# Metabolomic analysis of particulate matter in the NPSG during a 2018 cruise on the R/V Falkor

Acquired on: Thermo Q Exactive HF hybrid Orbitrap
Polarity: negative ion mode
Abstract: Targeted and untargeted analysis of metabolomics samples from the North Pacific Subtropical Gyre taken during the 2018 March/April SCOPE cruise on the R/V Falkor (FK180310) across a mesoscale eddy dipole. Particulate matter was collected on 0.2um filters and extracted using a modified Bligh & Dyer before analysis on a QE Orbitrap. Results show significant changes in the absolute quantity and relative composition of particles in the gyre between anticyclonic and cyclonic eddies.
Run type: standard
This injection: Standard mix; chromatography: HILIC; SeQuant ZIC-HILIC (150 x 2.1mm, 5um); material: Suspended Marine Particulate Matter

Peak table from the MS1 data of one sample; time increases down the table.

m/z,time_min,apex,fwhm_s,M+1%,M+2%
116.928,20.83,1.6e5,31,-,-
90.009,20.88,6.3e5,4,-,-
60.957,20.88,3.2e5,44,-,-
159.030,20.88,1.7e5,11,-,-
149.035,20.88,1.7e5,14,-,-
92.032,20.88,1.4e5,10,-,-
66.009,20.92,6.1e5,6,-,-
147.030,20.92,2.1e5,16,-,-
151.050,20.92,1.8e5,20,-,-
183.067,20.92,1.8e5,11,-,-
135.030,20.92,1.4e5,30,-,-
200.057,20.92,1.3e5,12,-,-
151.062,20.92,1.3e5,8,-,-
226.073,20.92,1.3e5,18,-,-
217.073,20.92,1.3e5,8,-,-
160.051,20.94,4.0e5,11,-,-
144.056,20.94,3.4e5,14,-,-
216.089,20.94,2.9e5,8,-,-
174.067,20.94,2.1e5,18,-,-
164.082,20.94,2.0e5,24,-,-
84.019,20.94,1.6e5,10,-,-
154.061,20.94,1.6e5,9,-,-
174.078,20.94,1.3e5,8,-,-
339.904,20.94,1.3e5,8,-,-
60.870,20.97,4.5e5,15,-,-
123.901,20.98,1.6e5,19,-,-
61.010,20.98,1.2e5,9,-,-
133.059,21.00,1.9e5,39,-,-
248.922,21.00,1.6e5,12,-,-
174.974,21.00,1.1e5,32,-,-
60.983,21.02,9.8e5,7,-,-
199.062,21.02,1.3e5,23,-,-
67.029,21.03,2.6e5,22,-,-
153.030,21.03,1.5e5,16,-,-
149.054,21.03,1.2e5,15,-,-
238.949,21.06,3.4e5,18,-,-
398.870,21.06,2.3e5,4,-,-
112.039,21.06,1.2e5,21,-,-
129.091,21.08,1.1e5,8,-,-
156.942,21.09,9.6e5,14,-,-
304.921,21.09,1.7e5,22,-,-
105.935,21.09,1.2e5,7,-,-
146.024,21.11,1.5e5,16,-,-
240.946,21.11,1.2e5,5,-,-
114.985,21.12,2.6e5,5,-,-
196.935,21.12,1.5e5,7,-,-
149.035,21.12,1.4e5,12,-,-
182.955,21.14,7.7e5,11,-,-
239.923,21.14,2.2e5,18,-,-
222.915,21.15,8.4e5,16,-,-
262.908,21.15,8.0e5,20,-,-
247.931,21.15,5.9e5,27,22,-
94.004,21.15,2.8e5,12,-,-
292.906,21.15,2.5e5,7,-,-
220.950,21.15,1.9e5,15,-,-
116.024,21.17,3.6e5,7,-,-
228.089,21.17,2.8e5,6,-,-
201.078,21.17,2.5e5,8,-,-
259.920,21.17,1.8e5,12,-,-
158.035,21.17,1.7e5,18,-,-
232.084,21.17,1.6e5,6,-,-
143.035,21.17,1.3e5,7,-,-
200.057,21.17,1.2e5,6,-,-
121.051,21.18,9.1e5,17,-,-
118.040,21.18,8.9e5,5,-,-
130.040,21.18,7.8e5,4,-,-
65.997,21.18,7.3e5,6,-,-
124.051,21.18,6.1e5,4,-,-
121.040,21.18,5.4e5,4,-,-
172.062,21.18,3.6e5,4,-,-
96.008,21.18,3.4e5,6,-,-
133.040,21.18,3.4e5,35,-,-
146.071,21.18,3.2e5,13,-,-
138.030,21.18,3.1e5,4,-,-
123.019,21.18,2.9e5,13,-,-
110.024,21.18,2.7e5,6,-,-
205.073,21.18,2.6e5,13,-,-
120.019,21.18,2.6e5,17,-,-
193.073,21.18,2.4e5,23,-,-
188.057,21.18,2.4e5,7,-,-
135.055,21.18,2.4e5,49,-,-
127.050,21.18,2.3e5,14,-,-
104.024,21.18,2.1e5,4,-,-
98.035,21.18,2.0e5,20,-,-
184.062,21.18,1.9e5,22,-,-
191.093,21.18,1.9e5,13,-,-
84.027,21.18,1.6e5,4,-,-
181.958,21.20,5.7e5,21,-,-
206.937,21.20,4.3e5,20,-,-
484.836,21.20,2.7e5,5,-,-
451.852,21.20,2.2e5,13,-,-
248.928,21.21,6.9e5,14,-,-
230.924,21.21,1.7e5,10,-,-
61.004,21.21,1.6e5,15,-,-
157.015,21.21,1.3e5,8,-,-
61.017,21.23,8.2e5,15,-,-
304.404,21.23,7.2e5,20,-,-
328.880,21.23,6.9e5,20,-,-
61.115,21.23,6.5e5,12,-,-
60.870,21.23,6.5e5,11,-,-
60.967,21.23,5.3e5,15,-,-
251.919,21.23,3.5e5,15,-,-
590.804,21.23,2.8e5,9,-,-
258.909,21.23,1.6e5,12,-,-
239.929,21.24,6.5e5,19,-,-
60.966,21.24,4.9e5,19,-,-
434.844,21.24,3.5e5,18,-,-
284.408,21.24,3.4e5,22,-,-
168.961,21.24,1.7e5,8,-,-
345.888,21.26,2.2e5,12,-,-
313.903,21.27,3.8e5,21,-,-
102.989,21.27,1.9e5,6,-,-
291.896,21.29,6.3e5,21,-,-
323.899,21.29,4.2e5,22,-,-
284.906,21.29,3.5e5,19,-,-
609.789,21.29,3.3e5,17,-,-
503.824,21.29,3.2e5,19,-,-
556.807,21.29,2.8e5,17,-,-
76.003,21.29,1.8e5,11,-,-
377.383,21.29,1.7e5,13,-,-
458.859,21.30,7.9e5,23,-,-
61.001,21.30,7.5e5,4,-,-
344.878,21.30,7.0e5,10,-,-
227.270,21.30,3.7e5,20,-,-
139.050,21.30,3.0e5,29,-,-
394.851,21.31,3.7e5,23,-,-
675.779,21.31,3.2e5,17,-,-
96.056,21.31,2.3e5,19,-,-
727.761,21.33,7.3e5,16,45,-
101.988,21.33,4.3e5,11,-,-
256.927,21.33,2.4e5,10,-,-
293.920,21.33,1.9e5,7,-,-
357.884,21.34,7.5e5,21,-,-
311.892,21.34,4.7e5,13,-,-
296.918,21.34,2.3e5,12,-,-
410.368,21.36,7.6e5,20,-,-
463.351,21.36,7.0e5,20,-,-
304.902,21.36,6.5e5,20,-,-
349.884,21.36,2.8e5,11,-,-
500.816,21.36,2.2e5,16,-,-
560.817,21.37,9.5e5,12,-,-
357.386,21.37,8.9e5,19,-,-
643.797,21.37,8.9e5,11,-,-
420.864,21.37,7.8e5,18,-,-
569.815,21.37,6.0e5,16,-,-
397.860,21.37,5.8e5,12,-,-
622.297,21.37,5.3e5,17,-,-
450.842,21.37,4.2e5,12,-,-
167.960,21.37,4.2e5,20,-,-
61.027,21.37,2.9e5,25,-,-
168.961,21.37,2.6e5,11,-,-
60.974,21.37,2.0e5,26,-,-
655.287,21.39,7.9e5,11,-,-
270.929,21.39,6.4e5,13,-,-
789.741,21.39,3.8e5,10,-,-
273.925,21.39,3.1e5,16,-,-
485.855,21.39,2.6e5,13,-,-
761.749,21.39,2.3e5,10,-,-
454.352,21.40,6.8e5,12,-,-
270.943,21.40,3.5e5,13,-,-
416.899,21.40,2.6e5,9,-,-
114.019,21.40,2.5e5,12,-,-
739.761,21.42,7.4e5,8,-,-
711.431,21.42,7.3e5,8,-,-
60.869,21.42,7.2e5,8,-,-
419.868,21.42,4.1e5,24,-,-
782.074,21.42,4.0e5,8,-,-
708.768,21.42,3.3e5,12,-,-
292.912,21.42,3.1e5,12,-,-
576.803,21.42,2.9e5,12,-,-
720.767,21.42,2.6e5,8,-,-
283.264,21.42,2.2e5,12,-,-
768.735,21.42,1.6e5,7,-,-
356.904,21.43,9.4e5,18,-,-
508.837,21.43,8.8e5,12,-,-
767.415,21.43,8.7e5,10,-,-
190.943,21.43,7.9e5,19,-,-
864.718,21.43,7.7e5,8,-,-
516.333,21.43,6.5e5,15,-,-
463.850,21.43,6.2e5,11,-,-
364.874,21.43,6.0e5,18,-,-
246.942,21.43,5.3e5,13,-,-
716.789,21.43,5.1e5,9,-,-
746.754,21.43,4.4e5,16,-,-
661.451,21.43,4.2e5,10,-,-
310.935,21.43,4.1e5,17,-,-
739.427,21.43,2.7e5,5,-,-
362.892,21.43,2.5e5,14,-,-
146.979,21.43,2.4e5,9,-,-
852.718,21.43,2.1e5,10,-,-
813.732,21.45,9.9e5,11,-,-
732.093,21.45,9.6e5,11,-,-
376.882,21.45,7.9e5,20,-,-
390.871,21.45,5.9e5,19,-,-
825.228,21.45,5.4e5,11,-,-
205.965,21.45,4.9e5,11,-,-
417.856,21.45,4.7e5,21,-,-
622.797,21.45,4.3e5,19,-,-
830.729,21.45,4.0e5,7,-,-
663.807,21.45,4.0e5,8,-,-
315.902,21.45,3.9e5,12,-,-
470.838,21.45,3.4e5,12,-,-
675.279,21.45,3.2e5,10,-,-
719.430,21.45,2.9e5,9,-,-
749.761,21.46,9.4e5,7,-,-
789.405,21.46,7.5e5,10,-,-
780.743,21.46,7.1e5,11,-,-
648.119,21.46,6.3e5,12,-,-
569.315,21.46,5.7e5,16,-,-
676.110,21.46,5.4e5,12,-,-
165.973,21.46,4.9e5,16,-,-
708.268,21.46,4.6e5,12,-,-
833.727,21.46,4.5e5,12,-,-
683.775,21.46,4.1e5,7,-,-
761.250,21.46,4.0e5,14,-,-
855.725,21.46,3.5e5,9,-,-
523.820,21.46,3.4e5,15,-,-
102.989,21.46,3.1e5,11,-,-
739.260,21.48,9.2e5,12,-,-
337.888,21.48,8.8e5,12,-,-
758.754,21.48,7.5e5,12,-,-
443.354,21.48,5.6e5,22,-,-
271.938,21.48,3.9e5,11,-,-
186.078,21.49,9.3e5,5,-,-
772.246,21.49,9.1e5,11,67,-
633.796,21.49,9.1e5,11,-,-
480.854,21.49,8.8e5,16,-,-
269.928,21.49,8.7e5,19,-,-
171.960,21.49,8.0e5,11,-,-
100.000,21.49,6.6e5,17,-,-
602.303,21.49,6.1e5,17,-,-
689.442,21.49,5.9e5,10,-,-
204.970,21.49,5.6e5,16,-,-
838.057,21.49,5.1e5,12,-,-
527.331,21.49,4.9e5,11,-,-
161.975,21.49,4.6e5,12,-,-
227.267,21.49,4.5e5,8,-,-
124.001,21.49,4.3e5,20,-,-
183.983,21.49,4.2e5,15,-,-
860.047,21.49,4.2e5,11,-,-
185.971,21.49,3.1e5,16,-,-
732.760,21.49,2.7e5,5,-,-
817.396,21.49,2.3e5,10,-,-
442.866,21.51,8.2e5,13,-,-
792.244,21.51,6.6e5,9,59,-
443.854,21.51,5.8e5,4,-,-
719.097,21.51,5.3e5,12,-,-
845.225,21.51,4.3e5,11,-,-
311.930,21.51,3.8e5,4,-,-
82.974,21.51,2.9e5,19,-,-
343.897,21.52,5.5e5,11,-,-
201.078,21.54,9.4e5,4,-,-
151.062,21.54,9.4e5,5,-,-
158.046,21.54,9.2e5,6,-,-
100.039,21.54,9.0e5,5,-,-
174.067,21.54,8.6e5,4,-,-
146.071,21.54,8.4e5,7,-,-
200.058,21.54,8.3e5,5,-,-
232.084,21.54,7.8e5,5,-,-
180.041,21.54,7.8e5,5,-,-
160.062,21.54,7.7e5,5,-,-
185.046,21.54,7.5e5,5,-,-
167.057,21.54,7.4e5,5,-,-
129.030,21.54,7.4e5,5,-,-
184.062,21.54,7.3e5,4,-,-
177.946,21.54,6.8e5,7,-,-
115.014,21.54,6.5e5,6,-,-
349.884,21.54,6.1e5,5,-,-
115.029,21.54,5.8e5,6,-,-
243.919,21.54,5.7e5,4,-,-
71.982,21.54,5.7e5,7,-,-
237.932,21.54,5.6e5,5,-,-
166.025,21.54,4.4e5,5,-,-
